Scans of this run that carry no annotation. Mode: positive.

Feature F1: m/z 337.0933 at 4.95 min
279.0487,1.00
119.0300,0.97
291.9792,0.88
171.0055,0.76
330.9232,0.76
269.0959,0.64
331.1898,0.64
311.9964,0.61
302.9220,0.58

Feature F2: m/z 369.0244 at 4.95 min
338.9984,1.00
275.1531,0.88
331.9626,0.74
248.7753,0.69
313.9443,0.61
358.0096,0.55
327.9644,0.49
330.0022,0.46
355.9618,0.45
303.3247,0.43
247.9350,0.42
316.9997,0.42
320.7174,0.42
212.9183,0.41
303.1938,0.41
307.0060,0.41
343.1811,0.41
153.1018,0.39
270.0074,0.39
95.0838,0.38
232.9237,0.38
306.8971,0.38
339.2094,0.38
339.2335,0.38
367.3150,0.38
229.9216,0.36
273.9768,0.36
348.7698,0.36

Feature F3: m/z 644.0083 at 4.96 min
644.0064,1.00
640.9931,0.26
602.0203,0.21
594.5627,0.19
373.0686,0.16
622.0028,0.12
598.4262,0.11
441.0149,0.10
288.9014,0.09
388.2348,0.09
578.0638,0.09
434.2821,0.09
491.1065,0.09
426.9317,0.08
577.5519,0.08
160.9989,0.08
301.1591,0.08
490.8217,0.08
560.1990,0.08
117.9986,0.08
122.9893,0.08
361.0641,0.08
362.7859,0.08
452.4195,0.08
510.8194,0.08
580.9868,0.08
582.4147,0.08
642.1240,0.08

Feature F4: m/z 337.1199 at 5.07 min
331.2166,1.00
225.9843,0.65
129.0932,0.58
313.2083,0.47
172.9474,0.45
335.2168,0.45
278.0506,0.44
276.0421,0.42
303.2052,0.40
225.8618,0.39
119.9980,0.35
180.0201,0.34
249.2159,0.34
293.1095,0.34
252.9968,0.31
270.9174,0.29
297.1054,0.29
236.1658,0.26

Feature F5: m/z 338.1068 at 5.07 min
331.2258,1.00
272.9358,0.63
303.1092,0.63
311.1820,0.63
123.1230,0.62
151.1180,0.58
290.1568,0.56
220.1033,0.52
225.1398,0.50
257.9338,0.48
232.8749,0.44
267.0959,0.42
310.9915,0.42
313.1938,0.42
176.8830,0.40
260.0802,0.40
252.8905,0.38
245.9445,0.37
274.8952,0.37
314.1374,0.37
315.2183,0.35
295.1995,0.31
336.1611,0.31

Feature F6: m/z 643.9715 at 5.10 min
641.0007,1.00
508.2723,0.54
180.0607,0.49
362.1150,0.49
509.4731,0.49
295.1401,0.45
518.8411,0.45
387.4654,0.44
512.4586,0.44
580.3682,0.42
317.3923,0.39
177.0378,0.38
378.0147,0.37
468.1890,0.37
475.5004,0.37
337.1737,0.35
538.4836,0.35
196.9482,0.34
525.3126,0.34
601.9691,0.34
605.2095,0.34
391.1179,0.32
461.1191,0.32
616.0124,0.32
506.9704,0.31
263.0794,0.30
549.0111,0.30
589.0760,0.30

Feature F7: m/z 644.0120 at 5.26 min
644.0140,1.00
641.0030,0.15
497.5123,0.10
602.0450,0.09
241.1140,0.09
232.9013,0.08
482.7985,0.08
335.1887,0.07
345.8889,0.07
365.1754,0.07
586.4034,0.07
596.2910,0.07
79.0178,0.07
166.0947,0.07
495.7615,0.07
116.9155,0.07
286.1349,0.07
337.1017,0.06
483.0292,0.06
383.0490,0.06
432.9425,0.06
585.1569,0.06
218.0819,0.06
330.2217,0.06
460.9655,0.06
543.4691,0.06
504.9016,0.05
622.0357,0.05

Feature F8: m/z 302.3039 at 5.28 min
245.0929,1.00
284.2954,0.88
95.0832,0.76
129.0206,0.71
229.0923,0.71
296.9034,0.68
247.8750,0.66
187.0483,0.63
102.0955,0.61
292.9203,0.61
196.9993,0.59
193.0005,0.56
230.1324,0.56
275.0482,0.51
192.9134,0.46
244.0789,0.41
279.9865,0.39
282.9682,0.39
300.3143,0.39

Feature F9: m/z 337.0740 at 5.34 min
221.1524,1.00
250.9387,0.72
226.9337,0.67
320.1990,0.67
153.0001,0.62
321.1849,0.62
322.9760,0.62
332.2244,0.62
305.2163,0.59
255.0391,0.56
312.3490,0.56
188.9195,0.54
311.9361,0.51
333.3251,0.51
213.0057,0.49
294.9080,0.49
304.0887,0.49
293.0637,0.46
331.2213,0.44
253.1962,0.41

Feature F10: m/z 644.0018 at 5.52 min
620.0538,1.00
382.9539,0.95
545.3757,0.86
339.2165,0.82
107.9257,0.80
447.4022,0.80
320.9219,0.75
481.2876,0.68
173.0224,0.66
264.1688,0.66
444.1857,0.66
205.0106,0.64
297.0955,0.64
410.0817,0.61
571.8816,0.59
176.0225,0.57
629.0176,0.57
642.0877,0.57
463.1092,0.55
290.9469,0.52
480.0563,0.52
317.0709,0.50
322.0510,0.50
522.0571,0.50
240.9333,0.48
351.9567,0.48
466.2463,0.48
622.9706,0.48

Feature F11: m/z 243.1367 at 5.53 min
243.1347,1.00
161.0287,0.10
130.9991,0.09
223.2492,0.09
227.2006,0.08
222.0595,0.08
198.1412,0.08
159.9587,0.06
130.0419,0.06
151.9908,0.06
216.9477,0.06
83.0877,0.05
135.1196,0.05
164.9895,0.05
218.8534,0.05
237.0531,0.05

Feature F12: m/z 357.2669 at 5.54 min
205.0128,1.00
337.2181,1.00
331.2113,0.98
294.2959,0.85
309.3439,0.80
264.0315,0.78
333.2261,0.78
172.9417,0.75
334.9839,0.68
339.2193,0.65
170.9734,0.63
121.0435,0.60
338.1211,0.58
348.8630,0.58
176.0788,0.55
333.8577,0.55
169.1243,0.53
349.7706,0.50
99.9888,0.47
182.9822,0.42
288.9171,0.40

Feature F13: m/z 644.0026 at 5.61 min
644.0104,1.00
602.0374,0.13
641.0057,0.11
534.8116,0.08
610.9965,0.08
222.8964,0.08
617.9984,0.06
180.9212,0.06
347.2147,0.06
642.3853,0.06
577.4000,0.06
640.9344,0.05
155.0275,0.05
292.0930,0.05
417.9325,0.05
376.1627,0.05
535.4279,0.05
222.7492,0.05
597.8481,0.05
620.1069,0.05
642.3557,0.05
317.0597,0.04
473.6696,0.04
581.5058,0.04
607.9804,0.04
641.9904,0.04
417.2669,0.04
490.8132,0.04

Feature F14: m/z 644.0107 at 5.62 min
644.0063,1.00
640.9888,0.16
623.3686,0.10
584.8990,0.09
101.0633,0.09
582.0192,0.08
437.8819,0.08
520.1161,0.08
622.0243,0.08
171.0000,0.07
184.0667,0.07
381.9501,0.07
399.0652,0.07
468.1316,0.07
617.9682,0.07
629.3256,0.07
319.8971,0.06
475.7361,0.06
116.9915,0.06
557.1642,0.06
490.9525,0.06
237.1242,0.06
582.8414,0.06
601.8477,0.06
201.1683,0.05
443.2109,0.05
514.0871,0.05
597.3331,0.05

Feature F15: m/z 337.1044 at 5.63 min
337.1020,1.00
313.2010,0.11
218.9474,0.09
198.0866,0.08
322.0176,0.07
223.1763,0.06
259.8766,0.05
274.9194,0.05
167.0245,0.05
335.1896,0.05
264.8408,0.05
199.1028,0.04

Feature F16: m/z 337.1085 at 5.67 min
337.1066,1.00
306.9632,0.08
113.0088,0.06
288.7828,0.06
316.7150,0.06
100.1102,0.05
315.2387,0.05
335.2227,0.05
154.9315,0.05
227.0611,0.05
296.9925,0.04
269.0363,0.04
255.9309,0.04

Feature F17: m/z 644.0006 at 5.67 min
644.0095,1.00
641.0137,0.15
257.9663,0.09
406.7779,0.09
586.6000,0.08
447.1755,0.08
614.5828,0.08
397.8118,0.07
405.9422,0.07
454.7041,0.07
518.8787,0.07
603.4708,0.07
262.8986,0.07
375.0257,0.07
558.2829,0.07
295.1764,0.07
318.2529,0.07
537.0280,0.07
154.9971,0.06
274.1029,0.06
379.0926,0.06
521.5291,0.06
622.9616,0.06
383.7872,0.06
503.3655,0.06
580.8790,0.06
217.0835,0.05
416.0075,0.05

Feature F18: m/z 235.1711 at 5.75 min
235.1721,1.00
179.1066,0.28
206.9866,0.14
212.9927,0.11
202.2379,0.10
134.9623,0.08
180.1126,0.08
194.0429,0.07
99.9829,0.07
105.0327,0.07
163.0780,0.07
190.0918,0.07
230.9584,0.06
220.1224,0.05
97.9973,0.05
195.0346,0.05

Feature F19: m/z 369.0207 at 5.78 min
346.1961,1.00
340.0176,0.91
357.9997,0.85
350.0104,0.83
245.8658,0.80
324.0663,0.67
297.7047,0.65
351.2231,0.59
247.9361,0.56
359.0178,0.56
147.0469,0.54
245.9397,0.54
315.9038,0.54
145.0967,0.52
152.1515,0.52
232.0130,0.50
120.9411,0.48
176.9602,0.48
267.9361,0.48
302.0283,0.48
310.9071,0.48
149.1382,0.46
247.2460,0.46
328.0044,0.46
339.0088,0.46
329.6985,0.44
351.0064,0.44
246.0100,0.43

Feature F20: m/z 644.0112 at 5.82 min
644.0116,1.00
602.0215,0.14
283.0313,0.10
339.3047,0.09
113.0008,0.09
228.9849,0.09
133.0862,0.08
517.0312,0.08
183.0380,0.08
570.0237,0.08
234.9694,0.07
489.0082,0.07
607.0450,0.07
472.9745,0.07
586.6833,0.07
81.0316,0.07
335.2357,0.07
558.1887,0.07
633.4671,0.07
557.5298,0.07
601.0080,0.07
182.9689,0.06
183.0060,0.06
315.0433,0.06
328.8664,0.06
385.1190,0.06
551.3741,0.06
633.2297,0.06

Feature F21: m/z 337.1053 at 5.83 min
337.1028,1.00
258.0695,0.09
251.0299,0.08
312.1568,0.07
221.0344,0.07
331.2181,0.06
99.1150,0.05
198.9677,0.05
239.0799,0.05
216.0366,0.05
182.0945,0.05
208.2266,0.05
275.9736,0.05
315.1279,0.04
310.8972,0.04

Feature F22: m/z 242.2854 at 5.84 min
242.2868,1.00
200.1365,0.17
228.1270,0.10
155.0499,0.09
158.9352,0.09
222.0085,0.09
202.9151,0.09
146.0131,0.08
182.9847,0.08
235.9694,0.08
85.1037,0.06
114.9268,0.06
226.1751,0.06
175.1015,0.05

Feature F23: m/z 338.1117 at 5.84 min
320.1532,1.00
331.2214,0.62
297.9067,0.54
159.0181,0.48
293.2599,0.41
180.8949,0.38
201.0552,0.37
291.0774,0.37
270.9072,0.32
152.8880,0.30
161.0041,0.25
232.8842,0.25

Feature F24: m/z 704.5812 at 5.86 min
184.0748,1.00
644.0164,0.31
704.5790,0.10
124.9995,0.10
622.0380,0.10
645.0202,0.09
185.0745,0.08
274.2403,0.08
623.0952,0.07
658.9535,0.07
162.0747,0.07
506.1456,0.06
256.8374,0.06
362.0651,0.06
655.0564,0.06
84.9775,0.06
236.8944,0.05
339.9572,0.05
403.1367,0.05
592.0724,0.05
318.1336,0.05
626.2936,0.05
232.9490,0.05
594.9931,0.05
366.8457,0.05
398.0260,0.05
421.0602,0.05
643.9353,0.05

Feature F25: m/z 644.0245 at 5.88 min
317.0635,1.00
641.4675,0.35
201.0107,0.27
370.8781,0.26
509.2252,0.26
622.0233,0.26
254.1434,0.25
166.0776,0.22
255.8289,0.22
184.0765,0.21
264.2690,0.21
306.9923,0.21
271.0414,0.20
477.9853,0.20
641.0011,0.20
236.0169,0.19
439.7505,0.19
618.2968,0.19
167.0210,0.18
536.7831,0.18
562.0482,0.18
601.9769,0.18
602.1271,0.18
245.0457,0.17
392.0551,0.17
409.2967,0.17
498.4407,0.17
601.2203,0.17

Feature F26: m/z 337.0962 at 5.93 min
335.2177,1.00
216.9842,0.96
294.9777,0.65
109.0905,0.63
266.8925,0.61
228.9433,0.51
327.0218,0.51
323.0837,0.49
335.3000,0.49
265.1264,0.47
290.8922,0.47
334.9983,0.47
178.0408,0.45
304.9883,0.45
326.7453,0.45
163.1421,0.43
312.0838,0.43
248.8468,0.41
251.1340,0.41
308.9019,0.39
313.2001,0.37
287.1148,0.35
312.0507,0.33

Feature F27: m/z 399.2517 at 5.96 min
299.1651,1.00
399.2546,0.84
199.0727,0.65
101.0959,0.64
300.1627,0.22
366.9919,0.11
332.0853,0.11
337.2092,0.09
368.0043,0.09
368.1945,0.09
83.0852,0.09
143.0120,0.09
357.2284,0.09
397.2928,0.09
316.9893,0.08
207.9901,0.08
397.2313,0.08
179.9682,0.08
377.9913,0.08
309.9454,0.08
377.0495,0.07
124.9912,0.06
346.9869,0.06
187.9517,0.06
352.2545,0.06
133.9698,0.05
199.0466,0.05
246.9269,0.05

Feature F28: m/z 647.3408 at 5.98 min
644.0123,1.00
645.0121,0.51
317.0603,0.50
629.3272,0.17
644.5414,0.13
318.0680,0.11
643.9405,0.10
128.9616,0.09
140.0625,0.09
487.8365,0.09
605.0933,0.09
630.3361,0.08
207.0119,0.08
183.0072,0.08
641.8817,0.07
521.2219,0.07
524.7401,0.07
174.8797,0.07
635.9720,0.07
428.9701,0.06
645.3466,0.06
99.0442,0.06
246.1282,0.06
604.4734,0.06
368.1145,0.06
644.3538,0.06
136.9189,0.05
536.1358,0.05

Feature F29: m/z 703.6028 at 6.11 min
184.0727,1.00
644.0064,0.33
185.0740,0.16
659.9779,0.06
353.8688,0.06
602.3626,0.06
86.0964,0.06
126.0020,0.05
339.2849,0.05
301.8738,0.05
592.7977,0.05
630.7179,0.05
464.1637,0.05
678.3895,0.05
184.0351,0.04
221.0348,0.04
255.0936,0.04
645.4374,0.04
180.9061,0.04
339.2271,0.04
366.1896,0.04
649.9140,0.04
509.2159,0.04
230.8924,0.04
555.1061,0.04
650.2144,0.04
407.0859,0.03
549.0478,0.03

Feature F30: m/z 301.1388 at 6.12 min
301.1382,1.00
243.1355,0.11
244.1659,0.10
178.1098,0.10
81.0758,0.09
260.0156,0.08
189.0849,0.07
225.2179,0.07
298.7994,0.07
197.1521,0.06
296.9041,0.06
180.0992,0.06
189.1048,0.06
250.9385,0.06
283.0368,0.06
255.9391,0.05

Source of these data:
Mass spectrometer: impact
Method: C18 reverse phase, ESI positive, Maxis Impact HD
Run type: blank
Project: Malawi Legume Study
Repository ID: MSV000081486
